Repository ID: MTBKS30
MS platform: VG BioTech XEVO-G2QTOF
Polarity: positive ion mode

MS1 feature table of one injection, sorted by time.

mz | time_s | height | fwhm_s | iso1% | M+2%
326.379 | 686 | 2.3e2 | 5 | - | -
679.448 | 686 | 1.5e2 | 5 | - | -
367.190 | 687 | 4.3e2 | 9 | - | -
236.965 | 687 | 3.9e2 | 5 | - | -
251.184 | 687 | 2.7e2 | 11 | - | -
509.232 | 687 | 1.6e2 | 4 | - | -
565.153 | 689 | 3.8e2 | 15 | - | -
234.961 | 689 | 2.9e2 | 4 | - | -
128.106 | 689 | 2.1e2 | 10 | - | -
112.086 | 689 | 2.0e2 | 19 | - | -
129.065 | 689 | 1.3e2 | 10 | - | -
363.156 | 689 | 2.1e2 | 9 | - | -
111.092 | 689 | 2.1e2 | 8 | - | -
191.961 | 689 | 2.1e2 | 5 | - | -
284.298 | 690 | 3.8e2 | 3 | - | -
170.095 | 690 | 1.9e2 | 8 | - | -
103.955 | 690 | 1.8e2 | 9 | - | -
355.409 | 690 | 1.8e2 | 9 | - | -
393.297 | 690 | 1.7e2 | 7 | - | -
242.280 | 690 | 1.5e2 | 10 | - | -
381.163 | 690 | 2.9e2 | 9 | - | -
191.956 | 690 | 1.3e2 | 8 | - | -
985.638 | 691 | 2.9e2 | 4 | - | -
347.179 | 691 | 2.6e2 | 6 | - | -
112.016 | 691 | 1.6e2 | 7 | - | -
526.223 | 691 | 1.4e2 | 6 | - | -
941.600 | 692 | 4.2e2 | 11 | - | -
941.641 | 692 | 3.3e2 | 10 | - | -
899.614 | 692 | 1.6e2 | 9 | - | -
409.271 | 693 | 2.5e2 | 7 | - | -
242.290 | 693 | 2.0e2 | 7 | - | -
182.185 | 693 | 1.8e2 | 9 | - | -
744.574 | 693 | 3.8e2 | 7 | 48 | -
788.606 | 693 | 3.7e2 | 7 | 46 | -
942.628 | 693 | 2.3e2 | 8 | 35 | -
985.656 | 693 | 2.2e2 | 5 | - | -
656.531 | 695 | 4.2e2 | 9 | - | -
899.582 | 695 | 2.0e2 | 7 | - | -
832.643 | 695 | 1.8e2 | 10 | - | -
524.449 | 697 | 4.1e2 | 8 | - | -
656.546 | 697 | 4.0e2 | 6 | - | -
700.549 | 697 | 3.9e2 | 8 | - | -
351.192 | 697 | 3.5e2 | 10 | 22 | -
744.586 | 697 | 3.4e2 | 6 | 53 | -
612.500 | 697 | 3.2e2 | 13 | - | -
233.080 | 697 | 3.1e2 | 19 | - | -
490.293 | 697 | 2.0e2 | 12 | - | -
231.103 | 697 | 1.8e2 | 13 | - | -
381.174 | 697 | 1.3e2 | 10 | - | -
136.024 | 697 | 1.3e2 | 7 | - | -
898.605 | 698 | 4.1e2 | 9 | - | -
634.459 | 698 | 2.4e2 | 7 | - | -
458.330 | 698 | 2.3e2 | 7 | - | -
490.286 | 698 | 1.5e2 | 11 | - | -
236.149 | 699 | 2.9e2 | 16 | - | -
336.204 | 699 | 1.6e2 | 9 | - | -
898.563 | 699 | 1.4e2 | 5 | - | -
367.194 | 700 | 3.2e2 | 4 | - | -
413.291 | 700 | 2.6e2 | 8 | - | -
331.149 | 700 | 1.3e2 | 12 | - | -
546.393 | 701 | 2.1e2 | 3 | - | -
236.958 | 701 | 1.6e2 | 5 | - | -
369.183 | 701 | 1.3e2 | 10 | - | -
182.193 | 702 | 2.8e2 | 8 | - | -
275.122 | 702 | 2.6e2 | 7 | - | -
429.240 | 702 | 2.5e2 | 17 | - | -
503.343 | 702 | 2.4e2 | 5 | - | -
79.022 | 702 | 2.0e2 | 7 | - | -
187.127 | 702 | 1.8e2 | 6 | - | -
121.068 | 702 | 1.3e2 | 3 | - | -
365.175 | 702 | 2.8e2 | 14 | - | -
810.566 | 702 | 2.5e2 | 5 | - | -
855.575 | 702 | 2.2e2 | 7 | - | -
546.381 | 702 | 1.6e2 | 5 | - | -
565.138 | 702 | 2.8e2 | 9 | - | -
246.118 | 702 | 2.1e2 | 5 | - | -
284.341 | 702 | 1.6e2 | 7 | - | -
409.169 | 702 | 1.4e2 | 7 | - | -
365.169 | 703 | 3.1e2 | 21 | - | -
524.460 | 703 | 1.4e2 | 6 | - | -
351.187 | 705 | 4.0e2 | 12 | - | -
458.283 | 705 | 3.8e2 | 5 | - | -
240.160 | 705 | 1.8e2 | 12 | - | -
207.157 | 705 | 2.9e2 | 5 | - | -
399.200 | 705 | 2.5e2 | 11 | - | -
525.240 | 705 | 2.4e2 | 7 | 47 | -
413.171 | 705 | 2.3e2 | 5 | - | -
347.186 | 705 | 2.0e2 | 9 | - | -
122.921 | 705 | 1.7e2 | 4 | - | -
422.306 | 705 | 1.5e2 | 6 | - | -
377.131 | 705 | 1.5e2 | 5 | - | -
379.150 | 705 | 1.3e2 | 15 | - | -
525.229 | 706 | 3.8e2 | 5 | - | -
353.207 | 706 | 3.4e2 | 9 | 22 | -
637.428 | 706 | 3.3e2 | 8 | - | -
351.201 | 706 | 3.0e2 | 6 | - | -
242.282 | 706 | 2.9e2 | 5 | - | -
381.163 | 706 | 2.5e2 | 7 | - | -
766.533 | 706 | 2.3e2 | 2 | - | -
437.304 | 706 | 1.8e2 | 4 | - | -
